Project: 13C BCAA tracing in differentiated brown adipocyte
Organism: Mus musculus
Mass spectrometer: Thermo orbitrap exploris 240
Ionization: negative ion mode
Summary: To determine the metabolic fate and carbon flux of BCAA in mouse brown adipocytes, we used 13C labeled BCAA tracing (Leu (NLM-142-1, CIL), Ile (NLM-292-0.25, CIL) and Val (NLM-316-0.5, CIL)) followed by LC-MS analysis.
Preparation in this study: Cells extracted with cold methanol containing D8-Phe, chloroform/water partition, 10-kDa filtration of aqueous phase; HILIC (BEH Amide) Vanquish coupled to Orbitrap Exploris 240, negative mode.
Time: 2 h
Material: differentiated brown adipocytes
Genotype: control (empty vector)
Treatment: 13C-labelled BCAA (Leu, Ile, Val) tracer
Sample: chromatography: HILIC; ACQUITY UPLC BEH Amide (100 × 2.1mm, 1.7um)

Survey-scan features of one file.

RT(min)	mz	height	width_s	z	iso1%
5.23	225.7961	1.0e5	3	-	-
5.23	202.9775	9.6e4	5	-	-
5.23	112.0517	9.0e4	70	-	-
5.23	409.1286	8.7e4	3	-	-
5.23	384.0765	8.5e4	3	-	-
5.23	153.0668	8.5e4	7	-	-
5.23	117.0558	7.2e4	47	-	-
5.23	284.2679	6.8e4	9	-	-
5.25	123.9021	9.9e5	6	-	-
5.25	160.0615	7.9e5	4	-	-
5.25	294.0969	7.1e5	6	-	-
5.25	299.2286	7.1e5	3	-	-
5.25	125.9004	4.0e5	6	-	-
5.25	295.2044	3.8e5	3	-	-
5.25	232.0955	3.2e5	4	-	-
5.25	355.2123	2.6e5	3	-	-
5.25	221.8003	2.3e5	3	-	-
5.25	235.1817	2.2e5	42	1	27
5.25	228.0839	2.2e5	3	-	-
5.25	234.0844	2.1e5	4	-	-
5.25	371.1899	2.0e5	5	-	-
5.25	223.7981	1.9e5	3	-	-
5.25	223.1381	1.8e5	3	-	-
5.25	274.1425	1.5e5	3	-	-
5.25	212.8347	1.5e5	5	-	-
5.25	126.0562	1.5e5	4	-	-
5.25	176.1000	1.2e5	4	-	-
5.25	214.8331	1.0e5	4	-	-
5.25	134.8663	9.8e4	9	-	-
5.25	112.0153	6.8e4	25	-	-
5.26	216.0878	8.0e5	4	-	-
5.26	197.0430	6.4e5	11	-	-
5.26	278.1193	5.1e5	7	1	12
5.26	279.0836	1.3e5	3	-	-
5.26	318.1045	1.1e5	3	-	-
5.26	103.0037	1.0e5	11	-	-
5.26	254.0749	9.5e4	12	-	-
5.26	300.1137	9.0e4	4	-	-
5.26	194.0663	7.2e4	7	-	-
5.28	221.0852	1.6e5	5	-	-
5.28	376.0995	1.5e5	7	-	-
5.28	360.1219	1.5e5	7	-	-
5.29	283.0785	2.9e5	6	1	10
5.31	119.9470	1.2e5	8	-	-
5.32	124.9841	2.6e5	4	-	-
5.32	259.0938	1.0e5	13	-	-
5.32	92.0344	9.2e4	4	-	-
5.32	171.0275	6.9e4	5	-	-
5.33	307.1125	4.5e5	4	1	18
5.33	351.1016	2.7e5	5	1	21
5.33	354.0737	2.7e5	5	-	-
5.33	238.0835	2.0e5	7	-	-
5.33	203.0232	1.9e5	37	-	-
5.33	357.0483	1.8e5	5	-	-
5.33	330.0300	9.3e4	5	-	-
5.33	430.0602	7.4e4	5	-	-
5.35	335.0670	7.4e5	7	1	12
5.35	308.0480	1.4e5	7	1	15
5.35	185.0126	8.1e4	4	-	-
5.36	285.0941	9.7e4	4	-	-
5.36	278.0007	7.6e4	16	-	-
5.37	230.0469	3.8e5	4	-	-
5.37	233.0214	3.2e5	3	-	-
5.37	306.0332	3.0e5	4	-	-
5.37	290.0557	2.8e5	4	1	8
5.37	388.0362	9.8e4	3	-	-
5.37	319.0769	9.6e4	3	-	-
5.37	372.0586	8.6e4	3	-	-
5.37	188.0364	7.5e4	3	-	-
5.37	206.0023	6.9e4	3	-	-
5.39	296.0989	1.9e5	7	-	-
5.39	398.1234	8.8e4	7	-	-
5.39	371.0514	8.8e4	7	-	-
5.40	182.0320	2.8e5	6	-	-
5.40	146.0459	2.4e5	6	-	-
5.40	227.0674	1.9e5	7	1	11
5.40	606.1701	7.0e4	3	-	-
5.42	355.0730	7.5e5	5	1	18
5.42	667.1909	4.0e5	3	1	41
5.42	431.0595	2.6e5	4	1	16
5.42	418.0689	1.9e5	5	1	17
5.42	369.0678	1.9e5	4	-	-
5.42	88.0040	1.8e5	24	-	-
5.42	415.0818	1.6e5	4	1	29
5.42	689.1737	1.5e5	3	1	23
5.42	92.0344	1.1e5	4	-	-
5.42	434.1239	8.0e4	4	-	-
5.42	391.0499	7.0e4	5	-	-
5.43	437.0765	1.4e5	5	1	18
5.43	371.0467	1.1e5	4	-	-
5.43	513.0628	9.0e4	5	-	-
5.44	211.0014	1.4e5	4	-	-
5.46	235.9738	1.3e5	38	-	-
5.47	102.0197	1.7e5	8	-	-
5.47	219.9776	1.2e5	8	-	-
5.47	143.9915	1.1e5	8	-	-
5.47	359.0143	8.1e4	8	-	-
5.47	381.0092	7.5e4	8	-	-
5.49	299.0064	2.4e5	9	-	-
5.49	174.9925	1.7e5	18	-	-
5.49	283.0289	1.5e5	12	-	-
5.50	235.9537	1.5e5	8	-	-
5.50	194.9060	9.9e4	8	-	-
5.51	124.0074	3.3e5	3	-	-
5.51	351.1015	3.2e5	3	-	-
5.51	373.0836	2.8e5	3	-	-
5.51	121.0885	2.3e5	4	-	-
5.51	229.1347	1.7e5	8	-	-
5.51	449.0700	9.5e4	3	-	-
5.51	455.0870	7.2e4	3	-	-
5.51	436.0795	6.9e4	3	-	-
5.53	179.0560	5.4e5	3	-	-
5.54	208.9850	5.0e5	3	-	-
5.54	302.0731	2.9e5	5	-	-
5.54	161.0454	2.8e5	2	-	-
5.54	211.0014	2.6e5	3	-	-
5.54	223.0200	1.3e5	8	-	-
5.54	315.0810	8.3e4	7	-	-
5.56	369.1205	7.0e5	4	1	15
5.56	281.9967	3.5e5	8	-	-
5.56	244.0674	2.5e5	7	-	-
5.56	266.0191	1.6e5	7	-	-
5.56	363.9994	1.5e5	6	-	-
5.56	288.0137	1.4e5	2	-	-
5.57	219.0453	8.1e5	3	-	-
5.57	275.0539	4.9e5	4	-	-
5.57	96.9697	3.5e5	2	-	-
5.57	368.1240	1.8e5	4	-	-
5.57	277.0510	1.5e5	3	-	-
5.57	258.0555	1.1e5	5	-	-
5.57	408.0439	7.8e4	4	-	-
5.57	273.0664	6.9e4	4	-	-
5.58	124.0109	5.0e5	4	1	16
5.58	476.1167	4.1e5	4	-	-
5.58	124.0099	3.7e5	6	-	-
5.58	531.1656	2.3e5	3	-	-
5.58	536.9972	1.2e5	5	-	-
5.58	523.0288	1.0e5	3	-	-
5.58	262.0585	7.0e4	5	-	-
5.60	874.0958	1.0e6	3	1	53
5.60	306.0865	5.5e5	5	-	-
5.60	122.9759	5.1e5	4	-	-
5.60	278.9814	2.4e5	6	-	-
5.60	896.0777	1.5e5	3	-	-
5.60	374.0361	1.4e5	3	-	-
5.60	250.0215	1.3e5	3	-	-
5.60	532.0814	8.6e4	7	-	-
5.60	885.5875	8.0e4	3	-	-
5.60	321.0918	7.8e4	7	-	-
5.61	79.9573	1.0e6	4	-	-
5.61	125.0068	7.5e5	5	-	-
5.61	521.0331	5.5e5	5	-	-
5.61	137.9867	4.0e5	4	-	-
5.61	293.0491	3.7e5	13	-	-
5.61	125.0045	3.5e5	5	-	-
5.61	286.0604	3.3e5	3	-	-
5.61	202.0739	3.1e5	7	-	-
5.61	305.0698	1.4e5	7	-	-
5.61	255.0723	9.4e4	7	-	-
5.63	149.0455	9.7e5	5	-	-
5.63	364.0914	7.8e5	5	1	11
5.63	286.9781	5.0e5	3	-	-
5.63	105.0193	4.7e5	8	-	-
5.63	646.0488	3.2e5	5	-	-
5.63	411.9834	2.7e5	5	-	-
5.63	346.9897	2.5e5	5	-	-
5.63	396.0058	1.8e5	5	-	-
5.63	148.0521	1.7e5	3	-	-
5.63	492.1193	1.4e5	9	-	-
5.63	316.1710	1.1e5	14	-	-
5.63	377.0991	1.1e5	6	-	-
5.63	221.9845	9.3e4	4	-	-
5.64	206.0105	7.1e5	4	-	-
5.64	343.0366	3.0e5	3	-	-
5.64	74.0247	1.7e5	6	-	-
5.64	427.1262	1.6e5	7	-	-
5.64	326.1246	1.3e5	5	-	-
5.64	214.8329	8.0e4	10	-	-
5.64	164.0353	7.9e4	15	-	-
5.66	296.1352	1.0e6	4	1	12
5.66	326.1095	8.0e5	5	1	18
5.66	300.1486	7.6e5	4	-	-
5.66	261.0551	5.8e5	14	-	-
5.66	399.0959	5.7e5	3	-	-
5.66	123.0927	3.2e5	4	-	-
5.66	278.0437	2.8e5	4	-	-
5.66	459.1089	2.6e5	3	-	-
5.66	163.0400	2.4e5	3	-	-
5.66	116.9286	2.4e5	17	-	-
5.66	263.1003	2.4e5	5	-	-
5.66	323.0794	2.3e5	4	-	-
5.66	217.0830	2.3e5	4	-	-
5.66	260.0710	2.1e5	4	-	-
5.66	405.1148	2.0e5	3	-	-
5.66	225.0153	1.8e5	4	-	-
5.66	199.9694	1.5e5	8	-	-
5.66	193.0255	1.3e5	4	-	-
5.66	212.8349	1.3e5	4	-	-
5.66	99.0087	1.2e5	10	-	-
5.66	147.9466	1.2e5	10	-	-
